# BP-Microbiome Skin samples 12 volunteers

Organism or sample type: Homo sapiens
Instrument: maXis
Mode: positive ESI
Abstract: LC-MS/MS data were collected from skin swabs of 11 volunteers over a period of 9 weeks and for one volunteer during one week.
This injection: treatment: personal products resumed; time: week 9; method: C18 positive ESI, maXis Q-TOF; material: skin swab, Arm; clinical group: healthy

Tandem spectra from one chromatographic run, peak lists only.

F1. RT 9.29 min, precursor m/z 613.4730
81.0332 64, 85.0637 72, 103.0741 59, 191.1307 58, 192.1294 63, 215.1551 62,
227.1325 72, 237.7976 90, 239.1883 64, 241.1816 87, 253.2170 58, 254.1986 66,
263.1827 57, 265.9052 67, 271.2570 56, 282.2967 69, 285.7239 72, 290.7525 58,
299.2369 62, 301.0484 59, 320.7768 56, 321.2235 58, 324.8378 57, 341.7705 65,
358.2975 61, 378.8199 56, 424.3061 60, 439.3588 70, 442.8868 66, 546.7255 62,
552.4763 63, 607.4338 66, 611.4290 87, 611.8986 68, 611.9299 100, 613.4695 96

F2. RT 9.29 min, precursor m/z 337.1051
97.1005 25, 140.0744 7, 187.0249 29, 253.8469 21, 268.9610 20, 291.1187 27,
337.1031 100

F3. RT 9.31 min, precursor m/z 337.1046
132.9881 22, 140.0672 36, 158.0806 27, 169.0287 33, 175.0964 31, 184.8860 31,
191.1057 37, 200.8648 33, 208.9200 42, 227.1354 29, 238.1778 40, 267.0993 33,
281.1288 33, 315.0595 24, 318.3141 25, 319.2760 32, 337.1049 100

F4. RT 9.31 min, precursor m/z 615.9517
85.1022 52, 90.9807 40, 94.0725 47, 99.1246 41, 104.0796 52, 140.0696 50,
162.0543 47, 163.0351 52, 177.1092 55, 189.1486 47, 213.1506 53, 229.1562 57,
249.9912 46, 260.1278 46, 261.0360 56, 262.8570 54, 272.2572 43, 279.2122 51,
280.8089 62, 282.9616 44, 284.8071 53, 285.2737 42, 320.2642 52, 361.0193 41,
370.7803 48, 373.2841 42, 411.0456 54, 416.3180 59, 419.2572 54, 450.8922 45,
479.3704 92, 601.5588 42, 605.4754 48, 613.4637 64, 613.9673 100, 615.9529 83

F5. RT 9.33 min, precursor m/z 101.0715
100.4889 30, 101.0709 100, 101.2116 11, 101.3817 15

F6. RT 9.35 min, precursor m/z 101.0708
101.0038 34, 101.0729 100, 101.0897 41

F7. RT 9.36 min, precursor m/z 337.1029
149.9962 18, 223.2396 12, 226.9528 19, 236.1054 10, 268.8599 25, 268.9675 18,
293.8998 26, 335.2238 14, 335.2529 28, 337.1064 100

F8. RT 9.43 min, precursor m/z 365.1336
90.9757 28, 145.1903 13, 149.0214 29, 158.9690 28, 161.0133 25, 173.1185 27,
184.8859 17, 218.9181 24, 226.9580 78, 228.9635 28, 243.1055 23, 250.9191 31,
250.9538 23, 252.8690 35, 252.8974 31, 310.9410 11, 320.8620 49, 347.2902 21,
362.9253 29, 365.1371 100

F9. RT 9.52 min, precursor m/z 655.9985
115.1122 55, 117.0927 45, 117.1149 55, 141.1609 41, 153.1483 45, 175.1318 43,
190.0517 44, 215.1607 78, 216.9548 41, 221.1473 45, 226.9560 44, 231.1873 41,
233.1728 41, 243.1767 44, 249.2019 66, 263.1889 48, 272.1914 41, 290.8404 41,
291.1557 41, 315.7371 39, 322.8269 40, 328.1384 41, 341.0171 41, 356.7860 43,
387.2620 44, 412.3764 39, 423.3602 42, 473.8487 42, 486.3450 40, 521.4383 45,
579.0713 42, 589.4778 100, 590.7250 48, 639.4354 42, 645.4515 41, 653.5274 42

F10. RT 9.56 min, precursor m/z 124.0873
105.9537 8, 124.0859 100

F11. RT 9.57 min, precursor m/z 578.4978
133.0912 68, 142.8999 41, 152.1120 33, 164.9188 86, 171.1371 50, 195.2112 38,
200.1751 43, 216.9219 48, 240.9068 100, 242.8453 51, 255.2373 37, 258.8181 49,
274.8810 33, 284.8138 42, 298.2781 42, 299.2952 48, 301.2138 48, 308.2932 42,
311.2532 32, 311.9304 41, 312.7560 50, 318.8782 36, 326.3011 39, 357.1468 39,
365.3190 52, 372.1595 56, 395.0941 37, 423.1396 50, 441.3693 47, 446.7900 39,
484.8077 37, 488.7815 40, 501.3740 50, 565.4901 44, 576.9354 59, 578.5054 36

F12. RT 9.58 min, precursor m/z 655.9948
115.0736 35, 115.1119 85, 117.0916 68, 134.1182 31, 159.1408 33, 173.1525 100,
173.1925 33, 175.1277 32, 191.1687 29, 203.1617 30, 214.1520 59, 216.9235 33,
225.7621 29, 228.1910 48, 233.1777 47, 239.1541 37, 241.2015 47, 243.1737 33,
249.2086 51, 269.7175 39, 269.7469 30, 270.7203 35, 272.1961 39, 307.2426 30,
327.7585 34, 329.3133 39, 351.2578 31, 399.2496 34, 407.2895 30, 422.3431 34,
426.3389 34, 485.3356 31, 489.3174 30, 570.4166 31, 590.4722 31, 601.4216 46

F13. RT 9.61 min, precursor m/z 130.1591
116.9707 27, 130.1596 100

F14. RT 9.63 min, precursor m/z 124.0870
123.0933 10, 123.9653 7, 124.0426 11, 124.0867 100

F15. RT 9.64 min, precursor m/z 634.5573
113.1370 48, 133.0866 39, 147.0839 26, 161.0157 31, 173.0949 32, 175.1304 31,
177.1090 33, 187.1443 30, 216.9196 43, 227.2007 72, 227.9538 29, 241.2249 43,
253.2104 29, 255.2343 73, 256.2322 29, 269.7143 31, 281.2485 31, 282.2563 28,
283.2631 36, 296.2317 32, 300.1175 31, 327.0913 27, 333.2427 33, 352.2458 28,
355.2107 27, 369.2007 29, 424.2809 36, 441.3147 28, 464.9335 27, 498.9001 31,
505.3370 30, 538.6946 31, 585.5616 30, 632.4824 28, 632.7772 39, 634.5595 100

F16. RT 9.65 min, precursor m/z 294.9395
88.9762 34, 90.9780 73, 104.1079 31, 158.9645 41, 176.9769 24, 190.1039 22,
208.8969 21, 226.9519 100, 252.8690 3, 254.1414 13, 277.2028 22

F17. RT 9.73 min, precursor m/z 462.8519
85.0992 33, 90.9767 32, 91.0222 14, 113.1306 28, 123.1651 13, 127.1436 32,
140.0670 31, 158.9645 62, 162.0465 29, 174.0114 38, 183.2056 26, 195.1276 32,
208.9082 19, 226.9499 100, 227.9507 31, 252.8750 46, 258.9201 20, 265.1888 42,
293.2113 38, 295.0899 21, 299.0128 27, 302.8233 28, 306.8042 17, 326.8790 22,
332.3648 28, 349.7540 27, 416.6947 29, 421.3417 31, 421.4233 40, 431.2909 4,
449.3689 47, 461.2072 27

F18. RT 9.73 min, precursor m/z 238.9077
90.9754 100, 220.9048 35, 221.1206 25

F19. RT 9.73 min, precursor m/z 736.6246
87.0496 70, 99.0809 54, 101.0596 49, 108.0812 50, 117.0545 56, 135.1030 57,
145.1231 48, 166.1104 50, 176.1208 56, 226.9492 84, 241.2249 54, 263.8696 58,
269.2525 65, 285.7065 48, 294.9260 50, 295.2094 58, 295.2641 60, 309.8795 66,
320.8831 57, 392.2813 48, 411.2546 53, 419.2632 52, 432.2895 50, 468.8420 50,
492.8502 59, 500.8170 56, 564.6434 56, 571.7655 46, 598.4561 59, 606.9380 47,
663.7709 51, 699.6171 47, 733.4042 53, 733.6374 100, 734.6345 58, 736.6285 61

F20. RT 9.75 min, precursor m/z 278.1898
90.9825 44, 101.0957 45, 105.0695 40, 149.0200 47, 179.0909 45, 191.0815 39,
200.9267 41, 204.0951 50, 208.8970 30, 233.1345 62, 241.1074 39, 278.1867 100

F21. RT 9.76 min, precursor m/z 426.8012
90.9750 47, 101.0577 17, 142.9023 32, 155.0691 54, 184.8876 100, 190.9024 38,
201.0958 56, 208.9085 41, 220.9317 41, 252.8880 50, 272.8183 6, 278.8967 42,
290.8982 31, 293.9883 22, 295.2098 31, 300.8275 44, 301.8974 39, 310.8273 47,
310.8570 30, 360.9437 9, 371.1478 27, 380.8111 59, 382.8115 58, 387.7240 48,
400.7529 38

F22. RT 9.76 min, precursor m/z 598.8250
89.0594 46, 101.0997 39, 102.0995 43, 113.0969 42, 132.9857 30, 133.0889 100,
158.9616 78, 175.0332 40, 200.9521 33, 217.0047 38, 219.1300 40, 226.9521 71,
228.0050 41, 231.8362 30, 257.2438 46, 272.1915 42, 284.8142 30, 285.2468 38,
293.1708 38, 294.9313 37, 308.8414 39, 319.7734 30, 348.7774 34, 348.9519 31,
349.2082 32, 350.2975 34, 362.9303 36, 408.7635 34, 411.3076 37, 462.8744 51,
481.3510 37, 490.4354 34, 526.4235 30, 537.3347 32, 550.8978 30, 562.8459 37

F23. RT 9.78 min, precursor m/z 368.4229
167.8753 8, 182.8937 19, 184.8791 22, 198.9954 23, 222.9187 22, 252.8730 19,
253.2167 17, 254.8675 26, 254.9278 5, 294.8750 17, 320.8512 17, 321.8669 18,
322.8555 14, 324.0174 22, 324.7836 17, 349.1597 14, 368.4251 100

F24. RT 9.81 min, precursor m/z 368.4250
80.9473 19, 182.8883 17, 184.8885 31, 216.9226 18, 243.0992 5, 252.8784 27,
257.7477 12, 296.0094 27, 298.8653 28, 310.3383 8, 313.9030 8, 320.8513 18,
324.8052 26, 351.2504 27, 358.7224 26, 364.7985 15, 366.1449 23, 366.1742 31,
368.4246 100

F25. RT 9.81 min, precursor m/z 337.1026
114.0884 85, 135.0083 71, 200.9604 77, 215.1519 68, 246.2242 89, 266.1156 94,
268.8824 69, 278.1633 90, 280.7987 73, 286.1168 29, 287.7972 23, 291.2677 100,
319.3290 60

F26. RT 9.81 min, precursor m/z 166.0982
88.9762 67, 106.9648 49, 124.0859 100, 125.0787 42, 131.0670 73, 132.9650 61,
166.1010 67

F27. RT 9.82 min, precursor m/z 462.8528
82.9918 24, 90.9783 47, 99.1166 25, 100.1206 27, 113.1307 29, 120.9886 29,
127.1504 24, 133.0865 33, 158.9652 55, 162.9995 19, 176.9741 20, 183.2072 27,
184.8885 27, 191.9061 31, 202.9634 31, 226.9046 29, 226.9528 100, 227.9449 17,
256.9632 22, 261.1225 20, 264.8427 19, 265.2051 29, 285.0586 30, 294.9365 13,
296.8719 40, 299.0131 24, 299.8937 15, 310.8778 20, 328.9960 15, 347.8015 20,
355.1283 25, 403.3036 20, 443.1876 25, 447.3993 23, 460.3925 20, 460.6570 15

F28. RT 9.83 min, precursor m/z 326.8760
90.9787 45, 120.9973 36, 132.9857 25, 158.9644 100, 159.9631 8, 182.9018 24,
184.8913 31, 188.9762 22, 216.9343 32, 226.1297 22, 245.0029 30, 256.9760 24,
261.9326 31, 282.2763 23, 282.8845 22, 284.8103 25, 309.2257 21, 325.1599 29

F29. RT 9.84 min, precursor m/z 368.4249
96.9242 20, 132.9994 14, 158.9590 24, 184.8834 24, 186.8888 18, 188.9271 13,
189.0391 22, 200.8618 13, 217.0807 21, 233.0757 11, 252.8703 19, 253.0270 5,
278.1302 16, 284.2939 15, 284.9109 6, 302.8097 14, 309.1278 18, 320.8697 20,
331.1630 14, 351.2355 6, 365.8890 28, 366.1362 18, 368.4278 100

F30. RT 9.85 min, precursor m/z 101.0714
101.0714 100, 101.0917 23
